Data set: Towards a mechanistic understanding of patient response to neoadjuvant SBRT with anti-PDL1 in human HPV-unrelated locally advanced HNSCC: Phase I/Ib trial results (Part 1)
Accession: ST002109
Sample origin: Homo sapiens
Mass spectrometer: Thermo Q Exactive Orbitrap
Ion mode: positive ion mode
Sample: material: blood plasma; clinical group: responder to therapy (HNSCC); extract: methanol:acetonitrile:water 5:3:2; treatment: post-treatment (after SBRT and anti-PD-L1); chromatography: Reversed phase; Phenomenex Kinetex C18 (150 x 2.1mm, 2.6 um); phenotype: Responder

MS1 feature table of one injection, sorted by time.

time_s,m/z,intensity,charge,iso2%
2,96.962,2.4e4,-,-
3,144.957,2.7e4,-,-
4,113.108,2.6e4,-,-
4,182.962,2.8e4,-,-
4,241.998,2.5e4,-,-
5,190.988,2.7e4,-,-
5,349.017,2.6e4,-,-
5,151.937,2.5e4,-,-
5,485.112,2.4e4,-,-
6,120.981,2.7e4,-,-
7,152.100,2.5e4,-,-
7,632.190,2.6e4,-,-
8,193.122,2.7e4,-,-
8,113.108,2.1e4,-,-
10,195.102,3.2e4,-,-
10,95.050,2.3e4,-,-
10,100.012,3.4e4,-,-
10,331.284,3.3e4,-,-
10,87.081,3.1e4,-,-
10,193.989,3.0e4,-,-
10,97.515,2.6e4,-,-
10,109.065,2.6e4,-,-
10,167.143,2.5e4,-,-
12,613.162,2.6e4,-,-
12,241.998,2.3e4,-,-
12,297.242,3.6e4,-,-
12,94.066,3.0e4,-,-
12,371.020,2.9e4,-,-
12,151.087,2.8e4,-,-
12,109.029,2.8e4,-,-
12,190.144,2.6e4,-,-
12,188.092,2.6e4,-,-
12,186.112,2.6e4,-,-
12,201.972,2.3e4,-,-
12,69.071,2.3e4,-,-
12,200.201,2.3e4,-,-
13,145.041,2.9e4,-,-
13,144.048,2.5e4,-,-
13,144.957,2.0e4,-,-
15,166.097,2.2e4,-,-
15,217.107,2.7e4,-,-
15,263.149,2.5e4,-,-
15,181.072,2.5e4,-,-
15,466.128,2.9e4,-,-
15,202.107,2.6e4,-,-
15,667.176,2.5e4,-,-
15,129.979,2.3e4,-,-
15,165.127,2.2e4,-,-
15,149.082,2.1e4,-,-
16,152.100,2.3e4,-,-
17,112.067,2.8e4,-,-
18,158.986,3.1e4,-,-
18,144.957,3.1e4,-,-
18,371.020,2.7e4,-,-
18,115.070,2.4e4,-,-
18,94.066,2.6e4,-,-
18,103.087,2.5e4,-,-
18,203.052,2.4e4,-,-
19,133.050,2.5e4,-,-
19,374.098,2.5e4,-,-
19,81.034,2.3e4,-,-
19,190.144,2.3e4,-,-
19,109.029,2.5e4,-,-
20,301.141,2.1e4,-,-
21,73.066,2.8e4,-,-
21,109.076,2.7e4,-,-
21,117.960,2.5e4,-,-
21,357.066,2.4e4,-,-
21,186.112,2.4e4,-,-
21,163.112,2.3e4,-,-
21,166.943,3.8e4,-,-
21,96.961,3.0e4,-,-
21,228.232,3.0e4,-,-
21,263.149,2.6e4,-,-
21,202.107,2.5e4,-,-
21,72.938,2.4e4,-,-
21,165.127,2.2e4,-,-
21,190.988,3.3e4,-,-
21,214.988,2.9e4,-,-
21,196.097,2.6e4,-,-
22,167.977,2.9e4,-,-
22,193.989,2.9e4,-,-
22,632.191,2.8e4,-,-
22,200.201,2.5e4,-,-
22,169.035,2.3e4,-,-
22,109.065,2.3e4,-,-
22,705.211,2.2e4,-,-
24,87.081,2.7e4,-,-
24,333.119,4.0e4,-,-
24,301.141,2.4e4,-,-
25,105.111,8.5e4,-,-
25,109.023,4.3e4,-,-
25,331.284,3.1e4,-,-
25,152.082,3.0e4,-,-
25,95.044,3.0e4,-,-
25,127.058,3.0e4,-,-
25,125.043,2.9e4,-,-
25,112.067,2.9e4,-,-
25,140.034,2.9e4,-,-
25,85.040,2.8e4,-,-
